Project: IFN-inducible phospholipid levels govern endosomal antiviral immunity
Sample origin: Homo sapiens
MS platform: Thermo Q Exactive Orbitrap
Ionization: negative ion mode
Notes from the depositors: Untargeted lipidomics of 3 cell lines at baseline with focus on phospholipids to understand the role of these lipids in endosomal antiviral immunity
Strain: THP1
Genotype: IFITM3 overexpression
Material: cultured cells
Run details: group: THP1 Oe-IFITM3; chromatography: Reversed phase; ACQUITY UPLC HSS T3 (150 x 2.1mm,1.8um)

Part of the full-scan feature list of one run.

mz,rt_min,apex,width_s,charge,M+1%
898.6202,15.23,3.7e4,22,-,-
902.6075,15.23,2.8e4,21,-,-
797.5941,15.23,2.4e4,46,-,-
1181.8023,15.23,2.2e4,11,-,-
870.6800,15.23,2.0e4,17,-,-
921.6086,15.23,1.8e4,11,-,-
865.5917,15.23,1.8e4,60,-,-
365.2686,15.23,1.8e4,57,-,-
878.5568,15.23,1.7e4,6,-,-
311.2968,15.23,1.7e4,71,-,-
942.6430,15.23,1.5e4,10,-,-
409.2465,15.23,1.4e4,10,-,-
475.3240,15.23,1.3e4,11,-,-
930.5900,15.23,1.3e4,15,-,-
928.6308,15.26,4.5e4,18,1,58
740.5632,15.26,3.9e4,14,1,53
844.4841,15.26,3.3e4,18,-,-
884.6035,15.26,3.0e4,27,1,43
829.6509,15.26,2.9e4,15,-,-
904.5813,15.26,2.6e4,13,-,-
842.6311,15.26,2.5e4,17,-,-
803.6379,15.26,2.5e4,10,-,-
189.0168,15.26,2.4e4,73,-,-
699.4816,15.26,2.3e4,75,1,59
337.2375,15.26,2.1e4,63,-,-
323.2216,15.26,2.0e4,105,-,-
962.5347,15.26,1.5e4,11,-,-
797.5544,15.26,1.4e4,15,-,-
979.6824,15.26,1.3e4,8,-,-
919.6055,15.28,4.6e4,11,-,-
184.9379,15.28,3.4e4,7,-,-
946.5846,15.28,1.3e4,6,-,-
1383.8796,15.30,8.8e4,4,1,79
1337.8739,15.30,8.7e4,4,1,71
387.1163,15.30,5.5e4,4,-,-
159.8846,15.30,4.5e4,7,-,-
243.9538,15.30,4.5e4,10,-,-
330.9649,15.30,1.9e4,11,-,-
509.1495,15.30,1.6e4,8,-,-
180.9729,15.30,1.4e4,8,-,-
